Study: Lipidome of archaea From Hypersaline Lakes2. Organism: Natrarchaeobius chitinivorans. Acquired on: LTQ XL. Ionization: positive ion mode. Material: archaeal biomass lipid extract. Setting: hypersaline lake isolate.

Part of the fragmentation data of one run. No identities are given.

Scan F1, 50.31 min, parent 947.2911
very strong [50-100%]: 606.5676, 859.4034, 897.5176, 898.1362 | strong [20-50%]: 247.2980, 360.2234, 459.3656, 588.3912, 607.5963, 677.5062, 821.4568, 822.1638, 857.6533, 878.6574, 879.6108, 906.9153, 935.4532 | medium [5-20%]: 659.6216, 678.6254, 748.4940, 856.6666, 861.5525

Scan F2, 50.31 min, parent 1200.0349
very strong [50-100%]: 1108.6523 | strong [20-50%]: 1088.6184, 1089.7745 | medium [5-20%]: 888.6618, 987.7590, 1073.0999, 1109.4199, 1179.7751, 1180.7513, 1182.3361 | weak [0-5%]: 889.8669, 988.6052, 1107.8674

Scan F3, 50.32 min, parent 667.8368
very strong [50-100%]: 659.0032 | strong [20-50%]: 546.9176, 547.6457, 659.6318 | medium [5-20%]: 177.2177, 221.2151, 229.8115, 251.8797, 265.2536, 295.7880, 313.3303, 317.7433, 341.9719, 357.3324, 363.7712, 364.4424, 385.9036, 407.8961, 538.2675, 615.1970, 637.2914, 649.8458

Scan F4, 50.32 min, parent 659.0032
very strong [50-100%]: 363.7365, 546.8507, 547.5406 | strong [20-50%]: 177.1969, 207.7563, 221.2047, 229.7736, 265.1004, 273.7521, 313.2415, 319.7986, 341.8174, 357.3210, 385.8577, 538.5084, 637.3232 | medium [5-20%]: 251.9187, 295.6806, 338.9074, 480.4571, 605.9844, 615.4954

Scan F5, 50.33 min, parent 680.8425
very strong [50-100%]: 672.1630 | strong [20-50%]: 547.0964, 663.6617 | medium [5-20%]: 177.2285, 221.2643, 251.8148, 273.9031, 295.6975, 309.2762, 355.0182, 376.9840, 383.3485, 398.8345, 420.8141, 548.0543, 628.2399, 649.9783, 650.7016, 663.0526, 664.5330, 673.1756 | weak [0-5%]: 265.1454

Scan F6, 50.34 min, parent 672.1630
very strong [50-100%]: 547.0952 | strong [20-50%]: 538.3235, 650.0888 | medium [5-20%]: 177.0644, 229.7940, 243.3075, 251.9165, 265.2587, 273.7202, 317.7878, 327.3940, 332.7637, 354.7083, 370.3361, 371.4342, 376.8428, 383.2861, 398.7550, 547.9821, 574.7095, 628.2523, 647.4059

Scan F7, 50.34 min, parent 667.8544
very strong [50-100%]: 659.0078 | strong [20-50%]: 546.9123, 547.5818, 659.6577 | medium [5-20%]: 177.2123, 221.1989, 265.2382, 273.8603, 295.8759, 319.8016, 341.9894, 357.3694, 363.7098, 385.9537, 408.0155, 615.2251, 637.2698, 649.2473, 650.4200, 651.3173 | weak [0-5%]: 362.0546, 524.7455

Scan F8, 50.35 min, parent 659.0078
very strong [50-100%]: 341.7964, 546.8735, 547.5628 | strong [20-50%]: 221.2326, 229.7664, 251.7869, 295.6811, 309.2812, 357.3309, 363.8459, 408.0517, 614.9076, 637.1519 | medium [5-20%]: 199.1321, 265.2020, 319.8025, 352.4281, 397.3910, 538.2773, 561.8554, 613.6354, 615.6425

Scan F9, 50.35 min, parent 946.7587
very strong [50-100%]: 606.4918, 821.9365, 859.4985, 878.5672, 897.5022 | strong [20-50%]: 247.2612, 360.2870, 459.2221, 588.4678, 677.4858, 856.5613, 879.6282, 906.7508, 929.9346 | medium [5-20%]: 607.5270, 659.4405, 748.6368, 749.4661, 895.9584, 926.6807, 931.0896, 937.0922

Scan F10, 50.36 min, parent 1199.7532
very strong [50-100%]: 1108.6228 | strong [20-50%]: 1088.6407 | medium [5-20%]: 785.8016, 888.5881, 889.5791, 987.6589, 1036.7040, 1073.1973, 1089.7688, 1109.5747, 1179.6575, 1180.6401, 1182.2145 | weak [0-5%]: 733.4982

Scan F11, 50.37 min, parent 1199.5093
very strong [50-100%]: 1108.2749, 1108.9557 | strong [20-50%]: 1073.1271, 1088.6589, 1089.7329, 1179.7045, 1182.2933 | medium [5-20%]: 732.4412, 842.0352, 843.3902, 888.7012, 889.7640, 898.2955, 899.1675, 900.3906, 901.8231, 1022.0685, 1160.5144, 1171.9894, 1180.7842, 1184.3235, 1197.9231

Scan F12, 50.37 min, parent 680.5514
very strong [50-100%]: 547.0962, 663.7255, 672.2319 | strong [20-50%]: 628.2755 | medium [5-20%]: 177.1265, 221.2581, 251.8836, 265.1787, 273.8126, 309.2192, 317.7509, 353.2272, 354.7361, 376.9647, 383.2521, 398.6501, 420.8983, 548.1098, 650.2521, 663.0541, 671.5236, 673.2064

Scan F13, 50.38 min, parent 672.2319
very strong [50-100%]: 547.0287 | medium [5-20%]: 177.1912, 273.7868, 323.2784, 332.8440, 354.1859, 354.9261, 376.7812, 398.7345, 405.9083, 465.0308, 486.9582, 502.9132, 507.9205, 538.4686, 585.2436, 619.0958, 628.2244, 647.1924, 650.0227, 650.6630, 669.9404

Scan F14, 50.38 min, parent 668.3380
very strong [50-100%]: 659.1769 | medium [5-20%]: 273.8005, 342.0048, 357.3182, 363.9250, 385.9551, 546.8686, 547.6312, 615.2153, 650.6579, 660.1475 | weak [0-5%]: 177.1586, 221.0712, 251.7798, 265.2150, 313.1994, 407.9892, 637.0316, 637.7861

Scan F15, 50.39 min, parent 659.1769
very strong [50-100%]: 547.0535 | strong [20-50%]: 221.1856, 273.7722, 341.9006, 615.1020 | medium [5-20%]: 177.2188, 265.2514, 309.2823, 313.3341, 319.9001, 353.3045, 357.3015, 363.9176, 385.8426, 397.4015, 407.8003, 480.5617, 524.7575, 538.6096, 547.9988, 615.8775, 636.9100

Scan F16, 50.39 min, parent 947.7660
very strong [50-100%]: 606.4634, 859.3886, 897.6193 | strong [20-50%]: 247.1825, 459.4290, 588.3519, 607.4573, 677.3771, 812.8947, 821.6601, 822.4168, 857.7166, 878.7610, 879.7961, 898.6359, 906.8748, 935.3635 | medium [5-20%]: 360.4089, 659.4404, 678.5624, 748.5411, 907.5281

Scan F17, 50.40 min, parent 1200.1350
very strong [50-100%]: 1108.8024 | strong [20-50%]: 1088.6759, 1089.7548, 1108.1774 | medium [5-20%]: 842.1355, 888.6350, 987.8321, 1072.9795, 1109.6663, 1179.7611, 1181.6930, 1182.4103

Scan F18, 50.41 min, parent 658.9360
very strong [50-100%]: 547.0441 | strong [20-50%]: 221.2085, 229.8392, 341.9926, 363.8732, 385.9745, 637.0453 | medium [5-20%]: 177.0975, 251.7180, 265.2891, 273.8475, 295.8410, 309.3181, 319.9380, 353.2757, 357.3495, 407.7791, 429.8282, 538.2855, 562.0068, 615.2477, 628.7302

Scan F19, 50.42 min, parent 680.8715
very strong [50-100%]: 547.1672, 663.5404, 672.0220 | strong [20-50%]: 672.7730 | medium [5-20%]: 177.1528, 221.2809, 229.7966, 251.8377, 265.1753, 273.7434, 355.0263, 376.8134, 383.3590, 398.9059, 420.9245, 548.1217, 619.1598, 627.9633, 628.7326, 650.2356, 652.5571, 664.4846

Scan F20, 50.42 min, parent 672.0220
very strong [50-100%]: 547.1074 | strong [20-50%]: 354.7808 | medium [5-20%]: 177.1294, 199.2325, 207.8580, 221.2053, 229.7845, 243.1207, 251.7439, 265.1516, 273.7768, 295.7225, 339.3824, 353.2397, 376.8423, 383.2685, 398.8321, 538.6486, 627.8172, 628.5971, 650.0195, 650.7281

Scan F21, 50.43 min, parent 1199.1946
very strong [50-100%]: 732.6054, 842.2062, 897.5800, 898.4478, 1088.8177, 1108.3375, 1109.0786 | strong [20-50%]: 731.6374, 785.1602, 786.1302, 841.5048, 954.1982, 1073.2119, 1125.2185, 1164.3676, 1170.6602, 1177.4897, 1179.7823, 1180.7402 | medium [5-20%]: 619.3474, 888.5651, 1089.8590

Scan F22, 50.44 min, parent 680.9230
very strong [50-100%]: 663.4489, 672.2340 | strong [20-50%]: 547.1589 | medium [5-20%]: 177.1623, 221.1750, 251.8485, 265.0954, 273.7585, 295.6870, 317.8244, 354.7051, 376.8792, 383.2826, 398.7496, 420.9285, 548.1356, 627.8679, 650.2097, 664.5328, 671.1419, 673.1546 | weak [0-5%]: 538.5377

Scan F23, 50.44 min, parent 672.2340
very strong [50-100%]: 546.7590 | strong [20-50%]: 221.2002, 273.8531, 354.9202, 377.0211, 538.4810, 547.5082, 628.2962 | medium [5-20%]: 229.8037, 251.8115, 265.2198, 272.8094, 309.2877, 339.3556, 396.9417, 398.7373, 442.1612, 471.8260, 539.7286, 550.4473, 626.1658, 650.0697

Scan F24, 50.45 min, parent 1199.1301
very strong [50-100%]: 841.0898, 842.0833, 897.1903, 1109.0085 | strong [20-50%]: 406.4691, 676.5391, 731.6309, 732.4359, 785.3058, 786.1827, 787.3713, 888.5441, 889.6302, 898.1288, 899.3632, 953.9473, 1088.7581, 1108.3643, 1179.3839, 1182.3616 | medium [5-20%]: 900.6049, 1036.8687

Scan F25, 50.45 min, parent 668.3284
very strong [50-100%]: 659.2056 | strong [20-50%]: 546.9874 | medium [5-20%]: 221.2212, 229.7801, 251.7956, 295.8140, 342.0067, 357.3286, 363.7115, 385.8831, 547.6349, 614.9601, 637.2693, 660.2259 | weak [0-5%]: 177.1568, 313.3264, 407.8249, 650.3148

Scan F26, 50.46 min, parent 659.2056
very strong [50-100%]: 546.9050 | strong [20-50%]: 341.9292, 363.7972, 615.1589 | medium [5-20%]: 177.0411, 251.7157, 273.8461, 295.7157, 309.3273, 313.3333, 319.8172, 353.2977, 357.3205, 385.9386, 407.7577, 480.4035, 524.5410, 538.6970, 547.8879, 577.3895, 637.0035, 637.6046

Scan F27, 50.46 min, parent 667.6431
very strong [50-100%]: 547.1317, 659.1484 | medium [5-20%]: 177.2152, 221.2220, 251.8524, 265.1735, 295.8796, 309.1512, 313.3405, 341.9554, 357.3207, 363.9350, 385.7540, 386.3572, 407.8349, 429.9704, 548.0394, 615.1678, 637.1694, 650.3140, 651.2142, 660.1253

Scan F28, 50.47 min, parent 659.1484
very strong [50-100%]: 546.9200 | strong [20-50%]: 177.0970, 221.1239, 229.7511, 251.7742, 273.7752, 319.7635, 341.8562, 363.7826, 385.9418, 615.1865 | medium [5-20%]: 207.7654, 282.1819, 313.3155, 357.2844, 407.8062, 538.1752, 547.9396, 606.0438, 635.4295, 636.9778, 640.2071

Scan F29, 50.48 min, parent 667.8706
very strong [50-100%]: 659.1407 | strong [20-50%]: 546.9226, 547.6213 | medium [5-20%]: 177.1653, 221.2532, 229.8055, 251.8249, 265.1906, 295.8473, 313.3116, 342.0245, 357.3040, 363.7547, 385.9573, 408.0519, 614.9366, 615.7294, 637.2248, 649.7875, 650.6946 | weak [0-5%]: 309.3026, 538.1055

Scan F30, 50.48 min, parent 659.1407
very strong [50-100%]: 547.0051 | strong [20-50%]: 221.1681, 229.7493, 319.8458, 341.7040, 363.8897 | medium [5-20%]: 177.1999, 207.8709, 251.7917, 265.2672, 273.7267, 309.2810, 313.3345, 353.3458, 357.3405, 385.9047, 503.0307, 539.9421, 608.5299, 614.9839, 636.8224, 637.6599
